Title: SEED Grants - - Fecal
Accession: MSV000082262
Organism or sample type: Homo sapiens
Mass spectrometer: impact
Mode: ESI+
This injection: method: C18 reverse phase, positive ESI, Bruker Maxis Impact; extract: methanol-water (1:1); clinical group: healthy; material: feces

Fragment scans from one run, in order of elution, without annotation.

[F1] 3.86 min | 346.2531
• 95.048 ... 21
• 95.085 ... 21
• 107.084 ... 39
• 119.084 ... 21
• 123.079 ... 34
• 125.059 ... 34
• 125.095 ... 38
• 127.074 ... 45
• 133.100 ... 24
• 135.078 ... 22
• 137.094 ... 20
• 145.099 ... 24
• 147.114 ... 26
• 153.089 ... 100
• 161.093 ... 20
• 211.131 ... 44
• 225.111 ... 27
• 293.169 ... 31

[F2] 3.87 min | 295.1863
• 93.069 ... 47
• 99.041 ... 36
• 105.068 ... 51
• 107.084 ... 46
• 109.064 ... 40
• 119.084 ... 39
• 123.079 ... 63
• 125.057 ... 38
• 125.094 ... 32
• 133.099 ... 40
• 135.080 ... 46
• 147.115 ... 41
• 149.094 ... 45
• 149.132 ... 34
• 153.090 ... 56
• 211.073 ... 100
• 276.191 ... 43
• 293.218 ... 61

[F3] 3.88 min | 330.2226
• 93.069 ... 14
• 95.084 ... 23
• 105.032 ... 23
• 107.085 ... 22
• 109.100 ... 42
• 119.084 ... 17
• 121.100 ... 15
• 125.058 ... 39
• 127.109 ... 14
• 129.054 ... 21
• 149.058 ... 100
• 149.095 ... 14
• 149.131 ... 58
• 153.089 ... 27
• 167.105 ... 19
• 167.141 ... 51
• 195.099 ... 23
• 277.177 ... 16

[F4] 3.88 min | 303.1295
• 107.083 ... 12
• 119.085 ... 11
• 123.076 ... 11
• 136.075 ... 14
• 137.058 ... 13
• 148.074 ... 29
• 179.128 ... 12
• 180.099 ... 11
• 203.067 ... 30
• 212.104 ... 10
• 227.116 ... 12
• 229.131 ... 17
• 243.110 ... 21
• 257.126 ... 30
• 260.198 ... 10
• 285.121 ... 17
• 288.192 ... 100
• 301.188 ... 11

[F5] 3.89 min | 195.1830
• 95.059 ... 18
• 96.066 ... 3
• 105.043 ... 1
• 109.074 ... 6
• 123.090 ... 4
• 125.106 ... 2
• 138.114 ... 23
• 139.119 ... 6
• 151.121 ... 5
• 152.129 ... 57
• 153.135 ... 9
• 165.138 ... 4
• 179.152 ... 6
• 180.159 ... 2
• 195.183 ... 100

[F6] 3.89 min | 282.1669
• 93.069 ... 27
• 107.085 ... 24
• 110.059 ... 51
• 111.066 ... 85
• 112.074 ... 100
• 120.078 ... 25
• 133.062 ... 22
• 135.080 ... 25
• 149.058 ... 21
• 165.051 ... 20
• 191.058 ... 30
• 193.168 ... 28
• 203.104 ... 28
• 209.065 ... 36
• 221.162 ... 34
• 239.173 ... 47
• 244.167 ... 32
• 263.208 ... 23

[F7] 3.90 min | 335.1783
• 105.032 ... 4
• 107.048 ... 3
• 149.058 ... 7
• 149.104 ... 4
• 150.060 ... 6
• 166.086 ... 2
• 168.099 ... 2
• 181.045 ... 3
• 241.094 ... 4
• 243.110 ... 2
• 255.110 ... 6
• 285.120 ... 4
• 316.190 ... 2
• 317.224 ... 3
• 319.234 ... 3
• 333.162 ... 4
• 333.207 ... 3
• 335.178 ... 100

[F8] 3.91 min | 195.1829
• 91.053 ... 2
• 95.060 ... 19
• 96.066 ... 5
• 105.068 ... 3
• 107.047 ... 3
• 109.073 ... 6
• 119.085 ... 3
• 135.040 ... 3
• 138.113 ... 27
• 139.118 ... 5
• 151.121 ... 5
• 152.129 ... 47
• 153.136 ... 4
• 165.138 ... 4
• 179.151 ... 4
• 180.158 ... 3
• 193.167 ... 3
• 195.183 ... 100

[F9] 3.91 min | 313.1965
• 92.048 ... 26
• 105.032 ... 22
• 107.048 ... 26
• 107.084 ... 21
• 108.042 ... 38
• 109.063 ... 15
• 123.078 ... 14
• 125.057 ... 15
• 149.058 ... 61
• 154.060 ... 15
• 155.067 ... 14
• 156.009 ... 35
• 156.075 ... 100
• 173.056 ... 15
• 203.105 ... 25
• 245.099 ... 14
• 293.218 ... 18
• 311.075 ... 18

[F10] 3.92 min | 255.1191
• 95.085 ... 10
• 105.032 ... 81
• 110.060 ... 11
• 119.084 ... 11
• 121.029 ... 11
• 123.078 ... 13
• 133.097 ... 13
• 141.089 ... 28
• 149.058 ... 100
• 151.072 ... 36
• 151.121 ... 12
• 169.083 ... 31
• 199.074 ... 9
• 207.184 ... 9
• 222.156 ... 14
• 235.178 ... 13
• 235.212 ... 9
• 253.187 ... 9

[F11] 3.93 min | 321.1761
• 83.084 ... 16
• 108.079 ... 68
• 109.082 ... 6
• 122.095 ... 5
• 126.090 ... 34
• 134.094 ... 7
• 136.074 ... 74
• 150.089 ... 100
• 151.093 ... 9
• 163.110 ... 5
• 164.113 ... 5
• 168.100 ... 69
• 169.103 ... 5
• 178.084 ... 37
• 196.094 ... 26
• 233.162 ... 11
• 261.157 ... 7
• 275.173 ... 7

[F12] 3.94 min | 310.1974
• 81.069 ... 20
• 85.027 ... 100
• 93.069 ... 14
• 105.068 ... 16
• 107.084 ... 16
• 119.084 ... 11
• 121.100 ... 13
• 123.078 ... 13
• 125.058 ... 12
• 125.095 ... 10
• 131.083 ... 15
• 144.100 ... 17
• 149.094 ... 14
• 156.075 ... 22
• 157.048 ... 15
• 291.202 ... 12
• 293.220 ... 10
• 310.197 ... 21

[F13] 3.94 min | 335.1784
• 105.030 ... 14
• 107.047 ... 22
• 107.082 ... 11
• 123.078 ... 12
• 133.100 ... 10
• 145.099 ... 12
• 147.077 ... 10
• 149.058 ... 50
• 149.095 ... 11
• 150.061 ... 30
• 150.091 ... 14
• 317.218 ... 14
• 318.205 ... 18
• 319.232 ... 23
• 333.164 ... 15
• 333.214 ... 19
• 333.261 ... 13
• 335.177 ... 100

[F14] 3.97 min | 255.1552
• 81.070 ... 28
• 95.083 ... 24
• 105.033 ... 25
• 105.068 ... 18
• 107.084 ... 25
• 109.070 ... 22
• 119.084 ... 22
• 121.099 ... 15
• 123.080 ... 50
• 133.099 ... 24
• 139.121 ... 100
• 141.089 ... 31
• 147.077 ... 18
• 147.115 ... 30
• 151.073 ... 44
• 165.125 ... 31
• 169.084 ... 73
• 253.187 ... 75

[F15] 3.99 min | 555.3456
• 89.059 ... 23
• 124.079 ... 14
• 133.084 ... 48
• 155.103 ... 13
• 166.051 ... 9
• 177.110 ... 22
• 180.100 ... 15
• 229.151 ... 13
• 267.157 ... 11
• 534.320 ... 13
• 535.322 ... 13
• 536.317 ... 10
• 537.295 ... 10
• 538.308 ... 10
• 539.328 ... 13
• 540.303 ... 11
• 552.322 ... 24
• 553.326 ... 100

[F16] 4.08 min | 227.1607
• 82.065 ... 10
• 83.050 ... 17
• 91.052 ... 14
• 95.048 ... 20
• 95.084 ... 16
• 105.032 ... 99
• 105.068 ... 21
• 108.079 ... 19
• 109.099 ... 24
• 119.084 ... 21
• 121.101 ... 12
• 123.077 ... 25
• 131.083 ... 10
• 133.099 ... 14
• 149.057 ... 100
• 150.060 ... 13
• 151.111 ... 34
• 190.154 ... 14

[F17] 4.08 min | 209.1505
• 77.038 ... 5
• 91.053 ... 5
• 93.065 ... 5
• 95.048 ... 12
• 105.032 ... 100
• 105.069 ... 7
• 107.082 ... 7
• 109.063 ... 5
• 123.092 ... 5
• 133.100 ... 3
• 149.057 ... 36
• 149.094 ... 10
• 151.112 ... 3
• 153.136 ... 6
• 161.083 ... 3
• 179.151 ... 13
• 180.159 ... 10
• 207.181 ... 4

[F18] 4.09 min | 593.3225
• 126.089 ... 3
• 166.083 ... 3
• 343.160 ... 51
• 344.167 ... 56
• 345.174 ... 56
• 346.178 ... 10
• 466.226 ... 2
• 467.233 ... 2
• 468.241 ... 10
• 469.248 ... 10
• 470.257 ... 100
• 471.261 ... 24
• 472.264 ... 3
• 591.308 ... 8
• 593.323 ... 21

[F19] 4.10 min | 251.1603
• 93.069 ... 16
• 95.059 ... 15
• 105.068 ... 23
• 109.065 ... 21
• 119.084 ... 15
• 123.078 ... 23
• 131.083 ... 15
• 133.099 ... 30
• 149.094 ... 20
• 165.136 ... 21
• 175.112 ... 16
• 193.167 ... 100
• 204.167 ... 18
• 207.183 ... 20
• 232.168 ... 22
• 233.198 ... 42
• 235.178 ... 23
• 235.213 ... 17

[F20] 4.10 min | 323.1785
• 107.083 ... 7
• 121.062 ... 6
• 131.083 ... 6
• 157.077 ... 6
• 165.089 ... 7
• 167.104 ... 6
• 205.116 ... 6
• 278.210 ... 8
• 279.206 ... 6
• 289.223 ... 6
• 304.187 ... 16
• 305.184 ... 8
• 305.219 ... 12
• 306.202 ... 8
• 307.234 ... 10
• 321.162 ... 12
• 321.217 ... 6
• 323.178 ... 100

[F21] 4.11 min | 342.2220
• 95.084 ... 21
• 105.032 ... 20
• 105.068 ... 18
• 107.084 ... 22
• 109.101 ... 17
• 123.078 ... 21
• 137.094 ... 23
• 149.095 ... 17
• 163.074 ... 25
• 198.146 ... 36
• 210.110 ... 17
• 284.063 ... 62
• 287.051 ... 26
• 301.067 ... 25
• 315.045 ... 100
• 329.062 ... 21
• 330.069 ... 17
• 340.263 ... 28

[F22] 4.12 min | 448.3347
• 128.069 ... 17
• 161.130 ... 3
• 255.207 ... 2
• 273.217 ... 3
• 430.325 ... 100
• 431.328 ... 33
• 432.331 ... 4

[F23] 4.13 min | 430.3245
• 100.075 ... 2
• 107.084 ... 1
• 128.069 ... 20
• 129.072 ... 1
• 135.114 ... 1
• 140.105 ... 2
• 145.100 ... 1
• 147.114 ... 1
• 149.095 ... 1
• 153.089 ... 1
• 156.099 ... 2
• 161.130 ... 4
• 163.109 ... 1
• 209.115 ... 1
• 255.207 ... 3
• 273.218 ... 4
• 412.314 ... 1
• 430.325 ... 100

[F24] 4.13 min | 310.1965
• 85.028 ... 78
• 93.068 ... 17
• 95.085 ... 11
• 107.047 ... 13
• 107.084 ... 12
• 121.098 ... 12
• 123.078 ... 21
• 131.084 ... 17
• 144.100 ... 10
• 149.093 ... 16
• 262.212 ... 10
• 290.209 ... 66
• 291.209 ... 13
• 292.223 ... 19
• 293.218 ... 10
• 307.235 ... 19
• 308.232 ... 100
• 310.199 ... 11

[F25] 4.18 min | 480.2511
• 85.028 ... 7
• 107.047 ... 100
• 108.052 ... 6
• 125.094 ... 5
• 133.063 ... 7
• 133.085 ... 7
• 147.079 ... 15
• 149.095 ... 5
• 173.132 ... 5
• 189.125 ... 25
• 283.166 ... 33
• 284.167 ... 9
• 459.309 ... 5
• 460.299 ... 5
• 477.244 ... 11
• 477.316 ... 13
• 478.269 ... 13
• 478.306 ... 12

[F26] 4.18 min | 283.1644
• 105.070 ... 6
• 107.048 ... 100
• 109.100 ... 7
• 119.082 ... 8
• 121.064 ... 8
• 133.064 ... 10
• 133.099 ... 7
• 135.079 ... 11
• 147.079 ... 9
• 152.129 ... 7
• 154.121 ... 13
• 163.111 ... 7
• 192.136 ... 6
• 263.208 ... 41
• 264.208 ... 7
• 271.139 ... 12
• 281.170 ... 11
• 281.218 ... 37

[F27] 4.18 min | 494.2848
• 125.095 ... 4
• 149.094 ... 2
• 180.099 ... 2
• 227.126 ... 2
• 396.320 ... 56
• 397.324 ... 22
• 398.326 ... 3
• 414.330 ... 100
• 415.334 ... 34
• 416.336 ... 5
• 474.311 ... 2
• 476.299 ... 3
• 477.290 ... 2
• 480.301 ... 7
• 491.256 ... 8
• 492.269 ... 6
• 492.311 ... 6
• 494.285 ... 22

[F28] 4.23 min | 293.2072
• 105.068 ... 21
• 107.083 ... 17
• 120.078 ... 16
• 121.098 ... 18
• 123.078 ... 26
• 125.058 ... 59
• 127.110 ... 22
• 135.115 ... 23
• 145.098 ... 16
• 149.093 ... 29
• 163.109 ... 24
• 177.146 ... 23
• 189.126 ... 18
• 209.115 ... 33
• 246.217 ... 23
• 274.213 ... 100
• 275.213 ... 32
• 277.223 ... 30

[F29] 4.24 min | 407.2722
• 107.084 ... 46
• 123.079 ... 48
• 125.096 ... 40
• 133.100 ... 43
• 135.113 ... 35
• 145.098 ... 38
• 147.116 ... 44
• 213.160 ... 35
• 251.123 ... 37
• 353.240 ... 50
• 388.242 ... 35
• 390.257 ... 36
• 391.250 ... 38
• 391.291 ... 36
• 392.277 ... 45
• 405.182 ... 100
• 405.220 ... 92
• 405.268 ... 74

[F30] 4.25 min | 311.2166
• 95.084 ... 59
• 105.068 ... 46
• 107.084 ... 76
• 109.099 ... 51
• 119.084 ... 56
• 121.100 ... 44
• 123.078 ... 95
• 125.057 ... 89
• 125.094 ... 76
• 127.110 ... 100
• 135.115 ... 57
• 137.094 ... 54
• 145.099 ... 48
• 147.115 ... 55
• 149.094 ... 100
• 163.110 ... 52
• 189.124 ... 57
• 209.114 ... 80

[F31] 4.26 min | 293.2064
• 97.063 ... 12
• 107.084 ... 15
• 119.084 ... 9
• 121.098 ... 13
• 123.078 ... 12
• 125.057 ... 45
• 127.110 ... 15
• 135.115 ... 12
• 145.099 ... 10
• 149.094 ... 20
• 151.118 ... 12
• 163.111 ... 17
• 191.103 ... 12
• 209.114 ... 24
• 274.211 ... 10
• 277.223 ... 100
• 278.225 ... 10
• 291.208 ... 22

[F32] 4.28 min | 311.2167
• 105.068 ... 40
• 107.084 ... 80
• 109.100 ... 59
• 119.084 ... 45
• 123.078 ... 100
• 125.058 ... 44
• 125.094 ... 87
• 127.110 ... 82
• 133.099 ... 44
• 135.114 ... 49
• 137.094 ... 54
• 145.099 ... 48
• 147.114 ... 52
• 149.094 ... 98
• 151.109 ... 46
• 165.125 ... 50
• 189.125 ... 61
• 223.176 ... 48

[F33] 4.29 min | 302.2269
• 85.027 ... 100
• 86.031 ... 6
• 93.069 ... 3
• 97.063 ... 2
• 99.043 ... 4
• 103.073 ... 3
• 107.085 ... 2
• 119.084 ... 3
• 121.099 ... 2
• 123.116 ... 3
• 144.099 ... 14
• 145.083 ... 5
• 147.116 ... 4
• 159.135 ... 5
• 163.110 ... 3
• 209.114 ... 6
• 243.155 ... 20
• 302.227 ... 29

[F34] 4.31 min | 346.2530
• 107.084 ... 53
• 109.099 ... 36
• 123.078 ... 100
• 125.094 ... 67
• 127.110 ... 82
• 135.115 ... 33
• 147.114 ... 44
• 149.094 ... 57
• 151.110 ... 35
• 155.104 ... 74
• 165.125 ... 50
• 175.146 ... 45
• 189.124 ... 57
• 193.156 ... 83
• 207.134 ... 40
• 211.166 ... 73
• 275.196 ... 67
• 293.206 ... 65

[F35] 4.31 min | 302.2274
• 85.027 ... 100
• 86.030 ... 4
• 93.069 ... 3
• 95.084 ... 3
• 105.069 ... 3
• 107.084 ... 5
• 109.063 ... 4
• 123.115 ... 3
• 133.097 ... 3
• 135.114 ... 3
• 144.098 ... 10
• 145.083 ... 3
• 147.115 ... 4
• 159.136 ... 5
• 163.110 ... 4
• 243.155 ... 18
• 244.158 ... 4
• 302.227 ... 19

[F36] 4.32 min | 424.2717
• 111.079 ... 21
• 114.064 ... 100
• 125.094 ... 33
• 157.084 ... 36
• 175.093 ... 26
• 213.109 ... 73
• 217.104 ... 25
• 227.124 ... 44
• 231.120 ... 39
• 245.134 ... 33
• 293.206 ... 83
• 311.216 ... 23
• 387.195 ... 31
• 388.240 ... 61
• 406.253 ... 37
• 421.212 ... 25
• 422.260 ... 19
• 424.266 ... 57

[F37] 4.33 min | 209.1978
• 95.058 ... 10
• 96.066 ... 3
• 105.032 ... 7
• 109.074 ... 5
• 110.081 ... 2
• 123.089 ... 2
• 139.120 ... 9
• 149.058 ... 4
• 152.128 ... 53
• 153.133 ... 5
• 165.136 ... 9
• 166.123 ... 1
• 166.142 ... 3
• 209.198 ... 100

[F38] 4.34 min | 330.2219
• 95.084 ... 6
• 97.063 ... 6
• 121.099 ... 6
• 125.058 ... 45
• 127.110 ... 18
• 135.115 ... 6
• 145.098 ... 7
• 149.057 ... 23
• 149.094 ... 6
• 155.104 ... 10
• 163.109 ... 19
• 181.119 ... 16
• 183.135 ... 6
• 191.103 ... 23
• 209.114 ... 100
• 210.117 ... 10
• 277.176 ... 10
• 295.184 ... 12

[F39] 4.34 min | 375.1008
• 107.084 ... 3
• 123.078 ... 4
• 125.094 ... 3
• 127.108 ... 3
• 133.097 ... 3
• 155.104 ... 3
• 157.082 ... 2
• 211.022 ... 3
• 299.049 ... 6
• 317.062 ... 3
• 327.042 ... 6
• 330.033 ... 5
• 345.054 ... 100
• 346.058 ... 18
• 347.057 ... 2
• 360.076 ... 13
• 373.247 ... 2
• 375.101 ... 20

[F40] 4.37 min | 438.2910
• 109.101 ... 1
• 123.077 ... 1
• 125.094 ... 1
• 132.076 ... 1
• 177.125 ... 1
• 344.251 ... 1
• 402.264 ... 1
• 419.271 ... 1
• 420.280 ... 5
• 421.289 ... 2
• 422.285 ... 1
• 435.229 ... 5
• 436.237 ... 3
• 436.287 ... 4
• 438.292 ... 100

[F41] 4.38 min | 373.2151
• 121.098 ... 35
• 125.093 ... 28
• 133.099 ... 46
• 145.097 ... 44
• 147.115 ... 34
• 153.089 ... 34
• 157.096 ... 29
• 159.115 ... 36
• 197.129 ... 58
• 198.133 ... 28
• 211.144 ... 29
• 243.133 ... 32
• 307.234 ... 48
• 345.052 ... 61
• 353.239 ... 100
• 354.247 ... 28
• 371.250 ... 42
• 373.214 ... 37

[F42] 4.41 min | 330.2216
• 81.068 ... 11
• 105.031 ... 20
• 121.100 ... 13
• 123.079 ... 10
• 125.057 ... 56
• 127.110 ... 19
• 135.114 ... 11
• 145.099 ... 14
• 149.057 ... 97
• 149.094 ... 11
• 155.102 ... 11
• 163.109 ... 25
• 181.119 ... 17
• 184.131 ... 16
• 191.104 ... 28
• 209.114 ... 100
• 277.175 ... 12
• 295.187 ... 17

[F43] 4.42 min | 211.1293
• 77.038 ... 6
• 81.068 ... 5
• 85.062 ... 5
• 91.052 ... 6
• 93.069 ... 10
• 95.048 ... 12
• 97.063 ... 6
• 105.032 ... 100
• 105.068 ... 5
• 107.083 ... 13
• 109.063 ... 6
• 110.083 ... 5
• 119.084 ... 9
• 125.094 ... 5
• 133.098 ... 14
• 135.115 ... 6
• 149.057 ... 50
• 209.199 ... 18

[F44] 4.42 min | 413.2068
• 107.083 ... 28
• 112.074 ... 65
• 121.099 ... 22
• 123.078 ... 26
• 125.094 ... 36
• 127.110 ... 21
• 133.099 ... 26
• 149.057 ... 39
• 149.093 ... 36
• 153.088 ... 29
• 163.111 ... 27
• 393.301 ... 22
• 410.255 ... 28
• 411.191 ... 53
• 411.226 ... 32
• 411.269 ... 30
• 411.314 ... 29
• 413.207 ... 100

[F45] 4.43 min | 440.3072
• 107.083 ... 3
• 109.099 ... 5
• 125.094 ... 4
• 130.062 ... 6
• 132.075 ... 12
• 135.078 ... 4
• 139.108 ... 4
• 149.093 ... 3
• 150.089 ... 4
• 153.090 ... 3
• 155.103 ... 3
• 293.206 ... 7
• 419.275 ... 5
• 420.275 ... 4
• 421.295 ... 6
• 437.280 ... 42
• 438.287 ... 33
• 440.307 ... 100

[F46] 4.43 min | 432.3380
• 112.074 ... 14
• 161.130 ... 4
• 255.207 ... 2
• 273.217 ... 4
• 414.329 ... 100
• 415.333 ... 34
• 416.336 ... 4
• 430.323 ... 4

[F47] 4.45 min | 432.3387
• 112.074 ... 16
• 125.094 ... 2
• 147.114 ... 3
• 161.129 ... 5
• 255.205 ... 2
• 273.216 ... 5
• 309.251 ... 2
• 337.248 ... 2
• 355.256 ... 4
• 390.292 ... 3
• 414.329 ... 100
• 415.332 ... 32
• 416.336 ... 5
• 430.323 ... 6
• 432.337 ... 3

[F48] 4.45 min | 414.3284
• 99.042 ... 7
• 105.032 ... 17
• 107.084 ... 4
• 112.074 ... 15
• 123.078 ... 5
• 125.058 ... 5
• 125.094 ... 5
• 133.097 ... 4
• 135.115 ... 4
• 145.047 ... 4
• 149.057 ... 100
• 150.061 ... 9
• 163.108 ... 5
• 193.082 ... 6
• 209.113 ... 5
• 233.098 ... 6
• 412.263 ... 4
• 414.329 ... 62

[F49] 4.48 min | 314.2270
• 85.027 ... 100
• 95.085 ... 13
• 97.064 ... 11
• 105.032 ... 46
• 107.082 ... 14
• 109.063 ... 11
• 123.076 ... 11
• 128.140 ... 12
• 144.099 ... 16
• 149.058 ... 80
• 151.120 ... 47
• 153.126 ... 19
• 157.046 ... 25
• 166.119 ... 12
• 212.199 ... 20
• 229.132 ... 11
• 255.154 ... 23
• 314.229 ... 29

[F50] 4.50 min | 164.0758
• 77.038 ... 22
• 95.048 ... 28
• 96.051 ... 3
• 105.033 ... 100
• 106.035 ... 10

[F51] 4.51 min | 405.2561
• 95.083 ... 58
• 97.063 ... 49
• 119.083 ... 46
• 123.078 ... 53
• 133.098 ... 43
• 145.098 ... 64
• 147.114 ... 45
• 149.093 ... 67
• 213.160 ... 44
• 323.230 ... 55
• 341.242 ... 42
• 351.224 ... 57
• 369.237 ... 100
• 371.250 ... 43
• 387.250 ... 55
• 390.258 ... 95
• 403.206 ... 71
• 403.252 ... 98

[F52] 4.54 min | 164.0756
• 77.038 ... 19
• 78.041 ... 2
• 95.048 ... 26
• 105.033 ... 100
• 106.036 ... 10

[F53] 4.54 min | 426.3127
• 133.098 ... 7
• 145.099 ... 8
• 147.114 ... 12
• 159.113 ... 10
• 161.129 ... 7
• 199.144 ... 10
• 213.160 ... 20
• 245.149 ... 9
• 307.236 ... 9
• 325.247 ... 24
• 335.230 ... 9
• 337.246 ... 9
• 353.240 ... 25
• 355.256 ... 100
• 356.260 ... 28
• 371.251 ... 26
• 373.267 ... 13
• 389.259 ... 7

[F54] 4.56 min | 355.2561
• 93.068 ... 18
• 95.084 ... 24
• 105.068 ... 23
• 107.084 ... 17
• 119.083 ... 22
• 121.099 ... 24
• 131.082 ... 19
• 133.098 ... 33
• 135.114 ... 17
• 145.099 ... 35
• 147.114 ... 33
• 157.098 ... 21
• 159.113 ... 25
• 173.129 ... 18
• 185.129 ... 20
• 199.143 ... 23
• 213.159 ... 35
• 355.256 ... 100

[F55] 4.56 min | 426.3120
• 133.098 ... 19
• 145.099 ... 23
• 147.114 ... 21
• 199.144 ... 26
• 213.159 ... 42
• 231.170 ... 19
• 245.149 ... 20
• 307.236 ... 31
• 325.246 ... 84
• 326.250 ... 22
• 335.230 ... 35
• 353.241 ... 100
• 354.244 ... 23
• 355.256 ... 58
• 356.257 ... 20
• 371.250 ... 93
• 372.255 ... 24
• 389.262 ... 31

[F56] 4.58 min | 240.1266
• 77.038 ... 5
• 95.047 ... 6
• 105.032 ... 100
• 106.035 ... 10
• 163.073 ... 23
• 164.076 ... 3

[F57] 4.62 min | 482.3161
• 292.185 ... 4
• 446.295 ... 3
• 464.307 ... 100
• 465.310 ... 36
• 466.311 ... 6
• 482.318 ... 37

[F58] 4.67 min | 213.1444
• 67.054 ... 12
• 77.037 ... 9
• 79.052 ... 16
• 81.068 ... 25
• 83.084 ... 8
• 91.053 ... 21
• 93.067 ... 14
• 95.048 ... 14
• 95.084 ... 8
• 97.065 ... 11
• 105.032 ... 100
• 105.067 ... 13
• 107.084 ... 19
• 117.068 ... 9
• 131.081 ... 8
• 135.114 ... 8
• 149.058 ... 56
• 196.202 ... 27

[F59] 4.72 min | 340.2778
• 95.083 ... 5
• 109.098 ... 10
• 128.141 ... 30
• 137.094 ... 9
• 140.104 ... 7
• 142.156 ... 12
• 149.094 ... 5
• 154.119 ... 71
• 155.121 ... 6
• 158.115 ... 11
• 163.073 ... 4
• 172.129 ... 54
• 173.133 ... 5
• 180.137 ... 7
• 198.145 ... 35
• 209.114 ... 8
• 322.270 ... 5
• 340.278 ... 100

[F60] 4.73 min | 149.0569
• 77.038 ... 31
• 95.048 ... 36
• 105.033 ... 100
• 106.037 ... 5
• 149.058 ... 14

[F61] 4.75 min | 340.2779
• 95.083 ... 19
• 105.031 ... 23
• 107.083 ... 18
• 119.082 ... 16
• 123.078 ... 13
• 128.140 ... 24
• 133.098 ... 16
• 140.104 ... 33
• 142.156 ... 47
• 149.057 ... 23
• 154.120 ... 62
• 158.114 ... 39
• 163.073 ... 14
• 172.131 ... 40
• 198.145 ... 25
• 209.115 ... 36
• 267.155 ... 22
• 340.277 ... 100

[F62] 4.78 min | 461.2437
• 145.098 ... 43
• 157.098 ... 82
• 171.114 ... 100
• 183.113 ... 41
• 187.144 ... 54
• 197.129 ... 57
• 203.103 ... 36
• 213.160 ... 38
• 217.118 ... 44
• 225.123 ... 55
• 239.137 ... 52
• 243.133 ... 70
• 257.148 ... 70
• 273.180 ... 90
• 274.185 ... 36
• 285.143 ... 44
• 303.154 ... 97
• 355.220 ... 73

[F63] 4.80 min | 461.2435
• 145.098 ... 49
• 157.098 ... 77
• 171.113 ... 100
• 183.113 ... 43
• 187.145 ... 49
• 197.128 ... 62
• 199.108 ... 38
• 203.102 ... 38
• 213.160 ... 41
• 217.118 ... 40
• 225.123 ... 57
• 239.138 ... 50
• 243.133 ... 77
• 257.148 ... 65
• 273.180 ... 89
• 285.143 ... 40
• 303.154 ... 81
• 355.219 ... 60

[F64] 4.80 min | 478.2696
• 157.098 ... 36
• 171.114 ... 56
• 187.145 ... 31
• 197.128 ... 29
• 213.159 ... 30
• 217.118 ... 32
• 225.124 ... 34
• 239.139 ... 31
• 243.132 ... 41
• 257.148 ... 46
• 273.180 ... 75
• 274.184 ... 29
• 285.143 ... 30
• 303.153 ... 95
• 355.220 ... 100
• 356.222 ... 29
• 425.224 ... 36
• 475.257 ... 32

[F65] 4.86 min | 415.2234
• 83.084 ... 19
• 97.099 ... 55
• 107.084 ... 32
• 121.099 ... 14
• 125.094 ... 100
• 127.109 ... 23
• 128.140 ... 20
• 135.077 ... 19
• 151.109 ... 15
• 153.087 ... 28
• 171.099 ... 33
• 189.108 ... 35
• 209.115 ... 14
• 216.101 ... 15
• 227.123 ... 49
• 294.201 ... 14
• 413.285 ... 16
• 415.225 ... 23

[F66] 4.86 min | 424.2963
• 145.098 ... 8
• 197.128 ... 9
• 199.144 ... 8
• 213.159 ... 16
• 227.139 ... 8
• 243.133 ... 39
• 245.148 ... 13
• 271.163 ... 12
• 307.236 ... 31
• 308.239 ... 9
• 335.230 ... 32
• 336.233 ... 9
• 351.225 ... 14
• 353.240 ... 100
• 354.243 ... 29
• 369.234 ... 27
• 371.250 ... 29
• 389.260 ... 11

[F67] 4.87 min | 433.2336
• 83.083 ... 8
• 97.099 ... 29
• 107.083 ... 14
• 125.094 ... 61
• 139.110 ... 8
• 153.089 ... 16
• 163.110 ... 8
• 171.098 ... 30
• 189.108 ... 41
• 227.123 ... 100
• 228.126 ... 17
• 245.134 ... 59
• 246.137 ... 10
• 397.215 ... 13
• 415.224 ... 18
• 416.231 ... 8
• 430.255 ... 79
• 431.260 ... 29

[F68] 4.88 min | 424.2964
• 145.098 ... 10
• 197.129 ... 10
• 199.144 ... 9
• 213.159 ... 17
• 243.133 ... 42
• 244.136 ... 9
• 245.148 ... 11
• 271.163 ... 9
• 307.235 ... 35
• 308.238 ... 10
• 325.246 ... 9
• 335.230 ... 28
• 351.224 ... 14
• 353.240 ... 100
• 354.243 ... 28
• 369.234 ... 27
• 371.250 ... 29
• 389.260 ... 12

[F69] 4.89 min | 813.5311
• 243.133 ... 8
• 245.146 ... 3
• 271.164 ... 3
• 307.235 ... 11
• 325.248 ... 4
• 335.230 ... 13
• 353.239 ... 100
• 354.244 ... 28
• 355.248 ... 4
• 369.232 ... 5
• 371.250 ... 46
• 372.254 ... 11
• 389.260 ... 66
• 390.264 ... 19
• 407.271 ... 39
• 408.273 ... 12
• 810.445 ... 3
• 811.480 ... 3

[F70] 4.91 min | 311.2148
• 81.068 ... 5
• 95.084 ... 25
• 97.063 ... 4
• 97.099 ... 10
• 112.110 ... 9
• 122.093 ... 6
• 123.078 ... 12
• 125.057 ... 5
• 125.093 ... 4
• 140.104 ... 100
• 149.057 ... 4
• 149.094 ... 5
• 158.114 ... 74
• 209.114 ... 6
• 263.242 ... 4
• 291.238 ... 15
• 296.254 ... 5
• 309.248 ... 20

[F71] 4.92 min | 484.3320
• 123.077 ... 2
• 133.099 ... 2
• 135.077 ... 2
• 135.114 ... 2
• 158.113 ... 3
• 163.107 ... 2
• 180.099 ... 3
• 183.097 ... 3
• 209.114 ... 3
• 227.122 ... 3
• 448.310 ... 3
• 466.322 ... 100
• 467.324 ... 35
• 468.328 ... 6
• 481.265 ... 4
• 481.348 ... 3
• 482.337 ... 10
• 484.333 ... 69

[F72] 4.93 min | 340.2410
• 81.069 ... 4
• 93.067 ... 3
• 94.064 ... 10
• 95.071 ... 22
• 96.078 ... 4
• 98.059 ... 4
• 105.067 ... 9
• 107.083 ... 7
• 108.078 ... 6
• 109.099 ... 4
• 122.094 ... 6
• 123.114 ... 5
• 133.099 ... 14
• 135.101 ... 7
• 150.125 ... 100
• 151.128 ... 8
• 322.232 ... 17
• 338.277 ... 3

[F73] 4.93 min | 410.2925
• 107.083 ... 5
• 114.064 ... 100
• 115.067 ... 6
• 123.078 ... 4
• 125.094 ... 5
• 135.114 ... 6
• 153.125 ... 13
• 179.140 ... 5
• 224.171 ... 60
• 225.174 ... 9
• 277.211 ... 10
• 279.227 ... 6
• 295.221 ... 27
• 296.222 ... 5
• 392.283 ... 23
• 393.285 ... 7
• 408.295 ... 11
• 410.294 ... 48

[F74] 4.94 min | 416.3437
• 107.084 ... 1
• 114.089 ... 2
• 124.110 ... 1
• 126.125 ... 2
• 135.114 ... 1
• 145.098 ... 2
• 147.114 ... 3
• 159.113 ... 2
• 161.129 ... 17
• 162.133 ... 2
• 173.129 ... 1
• 255.205 ... 12
• 256.209 ... 2
• 273.216 ... 18
• 274.219 ... 4
• 398.334 ... 15
• 399.336 ... 4
• 416.344 ... 100
